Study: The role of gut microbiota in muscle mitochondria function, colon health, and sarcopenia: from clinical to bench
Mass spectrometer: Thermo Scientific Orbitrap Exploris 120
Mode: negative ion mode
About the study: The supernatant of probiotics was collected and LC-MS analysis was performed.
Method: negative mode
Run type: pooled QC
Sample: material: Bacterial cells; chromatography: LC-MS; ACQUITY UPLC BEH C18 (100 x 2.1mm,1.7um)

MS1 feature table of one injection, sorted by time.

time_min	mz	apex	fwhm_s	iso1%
4.07	502.2	3.6e5	4	-
4.07	685.3	3.0e5	5	47
4.07	438.1	2.8e5	5	-
4.07	444.2	2.7e5	5	-
4.07	184.1	2.2e5	3	-
4.07	330.1	2.2e5	5	-
4.07	320.1	2.1e5	3	-
4.07	565.2	1.9e5	3	-
4.07	835.4	1.9e5	3	52
4.07	449.2	1.5e5	3	-
4.07	565.7	1.3e5	3	-
4.07	481.1	1.3e5	6	-
4.07	781.4	1.2e5	3	-
4.07	413.1	1.2e5	5	-
4.07	413.7	8.1e4	4	-
4.07	405.7	7.3e4	5	-
4.09	223.0	2.1e6	3	-
4.09	461.2	1.4e6	3	-
4.09	445.2	9.6e5	5	-
4.09	294.1	9.1e5	3	-
4.09	347.1	7.4e5	3	-
4.09	188.0	6.6e5	3	-
4.09	379.1	5.1e5	3	-
4.09	643.2	5.0e5	5	-
4.09	490.2	4.7e5	3	24
4.09	392.1	2.9e5	3	-
4.09	406.2	2.8e5	3	-
4.09	470.7	2.8e5	3	-
4.09	414.1	2.5e5	3	-
4.09	731.3	2.4e5	3	50
4.09	336.1	2.3e5	3	-
4.09	711.4	2.3e5	3	-
4.09	632.3	1.9e5	3	-
4.09	633.2	1.9e5	3	-
4.09	145.1	1.8e5	3	-
4.09	289.1	1.8e5	3	-
4.09	941.5	1.7e5	3	-
4.09	144.0	1.7e5	3	-
4.09	670.3	1.5e5	5	-
4.09	526.3	1.4e5	3	-
4.09	738.3	1.4e5	9	48
4.09	411.2	1.4e5	6	-
4.09	670.8	1.1e5	5	-
4.09	538.7	1.1e5	5	-
4.09	511.2	8.7e4	3	-
4.09	468.1	8.7e4	8	-
4.09	878.4	7.8e4	3	-
4.10	239.0	2.1e6	3	8
4.10	630.3	1.7e6	3	-
4.10	290.1	1.4e6	4	14
4.10	246.1	1.3e6	3	-
4.10	439.1	1.0e6	3	-
4.10	651.3	7.2e5	3	32
4.10	429.2	7.1e5	6	-
4.10	332.1	6.1e5	3	-
4.10	321.0	6.0e5	2	-
4.10	609.3	4.9e5	3	-
4.10	421.0	4.1e5	3	-
4.10	609.8	3.2e5	4	-
4.10	676.3	2.9e5	3	-
4.10	420.7	2.7e5	3	-
4.10	601.8	1.8e5	5	-
4.10	538.2	1.6e5	3	-
4.10	842.4	9.2e4	3	-
4.10	251.1	8.6e4	3	-
4.11	573.3	9.4e5	3	-
4.11	314.6	8.4e5	3	-
4.11	644.3	6.0e5	3	36
4.11	120.0	2.4e5	6	-
4.11	357.2	2.4e5	3	-
4.11	252.9	2.0e5	5	-
4.11	313.1	2.0e5	6	-
4.11	288.0	1.9e5	5	-
4.11	749.3	1.6e5	3	-
4.11	671.2	1.3e5	5	-
4.11	527.2	1.3e5	5	-
4.11	742.3	1.2e5	4	-
4.11	800.3	1.1e5	3	-
4.12	189.1	1.0e6	3	-
4.12	463.2	9.3e5	3	19
4.12	174.9	9.1e5	3	-
4.12	462.2	7.6e5	3	-
4.12	216.9	7.0e5	3	-
4.12	324.0	5.8e5	3	-
4.12	377.1	4.9e5	7	15
4.12	796.3	1.5e5	3	-
4.12	649.1	1.4e5	3	-
4.12	772.3	1.3e5	5	-
4.12	324.5	1.3e5	5	-
4.12	771.8	1.2e5	5	-
4.12	582.3	8.1e4	9	-
4.12	600.8	7.9e4	3	-
4.12	259.1	7.8e4	8	-
4.13	307.0	2.0e6	3	-
4.13	371.2	1.3e6	3	16
4.13	256.1	9.6e5	3	-
4.13	215.0	7.8e5	3	-
4.13	444.2	4.5e5	3	-
4.13	259.0	4.2e5	4	-
4.13	556.2	3.9e5	3	-
4.13	469.1	3.4e5	3	-
4.13	443.1	3.1e5	3	-
4.13	358.2	2.9e5	3	-
4.13	370.0	2.3e5	3	-
4.13	597.1	2.3e5	2	-
4.13	598.3	2.1e5	3	-
4.13	717.3	1.8e5	3	-
4.13	722.4	1.7e5	5	-
4.13	722.9	1.4e5	4	-
4.13	706.3	9.9e4	7	-
4.13	437.2	9.2e4	6	-
4.13	137.0	9.0e4	6	-
4.13	279.1	8.4e4	13	-
4.13	528.2	8.0e4	9	-
4.14	566.3	1.2e6	3	24
4.14	384.2	9.9e5	3	18
4.14	269.0	8.5e5	3	-
4.14	566.8	6.4e5	3	-
4.14	572.2	6.3e5	6	-
4.14	347.1	5.4e5	4	-
4.14	379.1	5.0e5	3	-
4.14	499.2	4.1e5	3	-
4.14	592.2	4.0e5	3	34
4.14	762.4	3.8e5	4	41
4.14	433.1	3.3e5	3	-
4.14	694.3	3.2e5	4	38
4.14	346.1	3.1e5	7	-
4.14	477.1	2.6e5	3	-
4.14	718.3	2.3e5	3	-
4.14	623.8	2.3e5	5	-
4.14	441.2	2.2e5	3	-
4.14	457.2	1.9e5	4	-
4.14	207.0	1.7e5	4	-
4.14	217.1	1.6e5	3	-
4.14	718.8	1.5e5	4	-
4.14	420.2	1.3e5	5	-
4.14	212.1	1.2e5	5	-
4.14	507.2	1.1e5	7	-
4.14	600.2	1.0e5	7	-
4.14	705.8	9.6e4	3	-
4.14	622.3	8.2e4	3	-
4.14	455.1	7.8e4	15	-
4.15	475.2	2.4e6	3	-
4.15	558.2	2.3e6	3	26
4.15	360.1	1.5e6	4	-
4.15	502.2	1.1e6	3	21
4.15	404.1	9.2e5	3	28
4.15	334.1	6.9e5	3	-
4.15	458.1	4.7e5	3	-
4.15	426.6	3.4e5	3	-
4.15	247.0	2.5e5	5	-
4.15	576.3	2.0e5	3	-
4.15	458.6	1.6e5	3	-
4.15	624.3	1.4e5	5	-
4.15	433.6	1.4e5	5	-
4.15	314.1	1.3e5	3	-
4.15	765.3	1.3e5	3	-
4.15	424.7	1.0e5	4	-
4.15	344.5	9.8e4	3	-
4.15	791.4	7.5e4	3	-
4.15	733.3	7.3e4	3	-
4.16	343.0	1.4e6	3	33
4.16	277.0	1.4e6	3	12
4.16	409.1	6.0e5	3	18
4.16	159.0	5.4e5	7	-
4.16	79.0	4.9e5	4	-
4.16	647.2	4.7e5	3	27
4.16	418.1	4.2e5	4	-
4.16	352.1	3.9e5	3	-
4.16	415.1	3.6e5	4	-
4.16	655.8	3.5e5	3	-
4.16	388.1	3.1e5	3	-
4.16	195.1	2.9e5	12	-
4.16	513.1	2.2e5	3	-
4.16	436.2	1.9e5	5	-
4.16	525.2	1.7e5	3	-
4.16	472.2	1.6e5	5	-
4.16	697.3	1.6e5	3	-
4.16	628.3	1.5e5	3	-
4.16	759.3	9.9e4	3	-
4.16	473.7	9.7e4	3	-
4.16	313.2	9.4e4	4	-
4.16	466.2	9.1e4	6	-
4.16	267.1	7.2e4	5	-
4.18	461.2	1.7e6	3	-
4.18	345.1	9.9e5	4	-
4.18	263.0	9.2e5	3	-
4.18	353.1	9.0e5	3	14
4.18	642.3	7.1e5	3	35
4.18	460.2	5.3e5	3	-
4.18	419.1	4.4e5	4	-
4.18	856.4	3.9e5	3	34
4.18	233.0	3.7e5	4	-
4.18	432.1	3.0e5	5	-
4.18	349.1	2.3e5	3	-
4.18	413.2	2.3e5	4	-
4.18	541.2	2.2e5	3	-
4.18	398.2	2.1e5	3	-
4.18	663.3	1.8e5	3	-
4.18	713.3	1.6e5	3	55
4.18	494.1	1.4e5	3	-
4.18	799.4	1.2e5	6	-
4.18	453.2	1.2e5	5	-
4.18	399.2	1.1e5	6	-
4.18	536.2	1.1e5	5	-
4.18	744.3	9.9e4	3	-
4.18	537.2	9.5e4	5	-
4.18	428.2	9.0e4	14	-
4.18	771.4	8.2e4	4	-
4.18	760.3	7.8e4	6	63
4.18	770.9	7.6e4	5	-
4.19	374.1	1.1e6	5	-
4.19	532.2	7.6e5	3	47
4.19	306.1	6.6e5	5	-
4.19	262.1	4.4e5	3	-
4.19	359.1	3.9e5	4	-
4.19	363.7	3.0e5	3	-
4.19	182.0	2.3e5	3	-
4.19	519.2	1.9e5	3	-
4.19	394.6	1.5e5	3	-
4.19	558.7	1.3e5	7	-
4.19	539.2	1.2e5	4	-
4.19	427.7	1.1e5	6	-
4.19	505.7	1.1e5	3	-
4.19	371.7	1.1e5	4	-
4.19	434.1	1.0e5	6	-
4.19	603.2	9.3e4	11	-
4.19	790.3	8.8e4	3	-
4.19	506.2	7.2e4	4	-
4.20	333.1	1.8e6	3	-
4.20	365.1	1.1e6	6	16
4.20	497.1	7.0e5	3	21
4.20	503.7	4.1e5	3	-
4.20	343.2	2.4e5	4	-
4.20	847.9	2.0e5	3	-
4.20	447.1	1.9e5	5	-
4.20	827.3	1.9e5	3	25
4.20	847.4	1.8e5	4	-
4.20	504.2	1.8e5	5	-
4.20	437.6	1.6e5	3	-
4.20	562.2	1.5e5	4	-
4.20	499.7	1.4e5	3	-
4.20	440.7	1.4e5	3	-
4.20	867.4	1.0e5	5	39
4.20	394.1	9.8e4	5	-
4.21	327.6	1.3e6	3	-
4.21	339.0	6.2e5	5	-
4.21	446.2	3.8e5	3	-
4.21	373.1	3.5e5	3	-
4.21	245.0	1.9e5	4	-
4.21	589.2	1.5e5	3	37
4.21	700.3	1.3e5	9	45
4.21	677.2	1.2e5	3	-
4.21	567.8	1.2e5	4	-
4.21	614.3	1.1e5	5	-
4.21	512.2	1.0e5	3	-
4.21	542.3	8.0e4	9	-
4.21	675.2	7.9e4	3	-
4.22	274.1	1.9e6	3	-
4.22	246.1	8.2e5	5	11
4.22	447.2	4.3e5	3	20
4.22	446.6	4.1e5	3	-
4.22	351.1	4.1e5	4	-
4.22	496.2	3.3e5	3	-
4.22	282.0	3.1e5	3	-
4.22	647.9	2.9e5	3	31
4.22	629.3	2.7e5	5	-
4.22	650.3	2.3e5	3	-
4.22	283.1	2.1e5	5	-
4.22	781.4	1.9e5	3	43
4.22	489.7	1.8e5	3	-
4.22	648.3	1.6e5	3	-
4.22	366.6	1.4e5	6	-
4.22	798.9	1.4e5	4	-
4.22	858.9	1.0e5	5	-
4.22	212.1	9.7e4	3	-
4.22	571.2	9.6e4	4	-
4.22	588.2	8.4e4	11	-
4.23	549.2	2.3e6	3	27
4.23	734.3	2.0e6	3	32
4.23	232.1	1.7e6	3	-
4.23	300.0	9.8e5	3	-
4.23	544.2	9.2e5	3	-
4.23	385.2	7.1e5	3	-
4.23	429.1	5.8e5	3	-
4.23	397.0	4.6e5	6	-
4.23	608.3	3.7e5	7	-
4.23	509.7	3.1e5	3	-
4.23	189.0	3.1e5	4	-
4.23	469.4	2.6e5	8	-
4.23	507.7	2.2e5	3	-
4.23	335.1	1.9e5	7	-
4.23	610.3	1.8e5	3	-
4.23	271.6	1.6e5	3	-
4.23	859.4	1.2e5	4	-
4.23	467.1	1.1e5	2	-
4.23	508.2	1.1e5	6	-
4.23	534.2	9.0e4	8	-
4.23	418.7	8.9e4	5	-
4.23	719.3	8.7e4	5	-
4.23	483.7	8.4e4	7	-
4.23	229.0	7.5e4	4	-
4.24	319.1	1.4e6	6	12
4.24	392.7	1.4e6	3	-
4.24	395.1	8.1e5	4	16
4.24	417.2	6.3e5	4	-
4.24	393.2	5.9e5	3	-
4.24	303.1	5.4e5	5	-
4.24	298.1	5.3e5	3	-
4.24	786.4	4.7e5	3	39
4.24	548.2	4.4e5	3	-
4.24	596.3	3.4e5	4	-
4.24	685.3	2.8e5	3	34
4.24	457.6	2.3e5	4	-
4.24	384.2	1.9e5	4	-
4.24	560.2	1.3e5	3	-
4.24	513.7	1.2e5	10	-
4.24	416.7	1.2e5	3	-
4.24	271.1	1.1e5	5	-
4.24	850.9	1.0e5	3	-
4.24	500.6	9.7e4	3	-
4.24	417.7	9.5e4	3	-
4.24	662.3	7.8e4	8	-
4.25	476.2	2.0e6	5	18
4.25	317.1	9.4e5	3	-
4.25	230.1	7.7e5	5	-
4.25	404.1	6.4e5	3	-
4.25	305.1	4.8e5	4	-
4.25	598.3	4.5e5	3	-
4.25	458.0	4.2e5	3	-
4.25	352.1	3.6e5	6	-
4.25	280.1	3.0e5	3	-
4.25	639.3	2.8e5	4	32
4.25	783.4	2.5e5	3	42
4.25	457.2	2.5e5	3	33
4.25	461.7	2.3e5	3	-
4.25	249.0	2.0e5	5	-
4.25	667.3	2.0e5	3	-
4.25	427.2	1.9e5	2	-
4.25	458.5	1.8e5	2	-
4.25	596.8	1.7e5	3	-
4.25	633.3	1.7e5	4	-
4.25	535.7	9.1e4	6	-
4.25	456.2	8.9e4	13	-
4.25	391.7	8.0e4	3	-
4.26	236.0	2.1e6	3	8
4.26	260.0	1.7e6	3	-
4.26	386.1	1.7e6	3	16
4.26	276.1	8.5e5	7	-
4.26	490.2	7.9e5	4	25
4.26	361.1	7.6e5	3	-
4.26	301.1	5.6e5	3	-
4.26	519.3	5.5e5	3	21
4.26	290.1	5.4e5	5	-
4.26	244.0	5.2e5	5	-
4.26	357.1	4.4e5	4	-
4.26	715.3	4.4e5	3	32
4.26	228.1	3.3e5	3	-
4.26	519.8	3.3e5	3	-
4.26	443.1	3.1e5	4	-
4.26	291.1	2.9e5	5	-
4.26	184.1	2.9e5	5	-
4.26	469.1	2.7e5	3	-
4.26	642.3	2.4e5	3	-
4.26	329.0	2.3e5	3	-
4.26	256.1	2.3e5	3	-
4.26	626.8	2.3e5	3	-
4.26	428.7	2.3e5	3	-
4.26	426.1	2.2e5	5	-
4.26	535.2	1.8e5	3	-
4.26	627.3	1.7e5	5	-
4.26	289.1	1.6e5	7	-
4.26	775.8	1.6e5	3	-
4.26	214.1	1.5e5	6	-
4.26	775.3	1.4e5	4	64
4.26	469.6	1.2e5	3	-
4.26	695.8	9.8e4	4	-
4.26	472.2	8.3e4	3	-
4.26	753.3	7.8e4	4	-
4.26	531.8	7.6e4	5	-
4.26	369.0	7.2e4	10	-
4.28	262.1	1.2e6	5	-
4.28	347.2	6.7e5	3	-
4.28	510.2	5.6e5	3	15
4.28	302.1	4.8e5	3	-
4.28	218.0	4.8e5	3	-
4.28	383.0	4.5e5	3	-
4.28	288.0	4.1e5	3	-
4.28	422.1	3.2e5	5	17
4.28	510.7	2.9e5	3	-
4.28	311.0	2.8e5	7	-
4.28	381.1	2.7e5	5	-
4.28	455.7	2.4e5	3	-
4.28	436.2	1.9e5	4	-
4.28	453.1	1.9e5	3	-
4.28	269.1	1.9e5	5	-
4.28	357.6	1.4e5	3	-
4.28	407.7	1.3e5	3	-
4.28	188.1	1.2e5	8	-
4.28	562.8	1.2e5	3	-
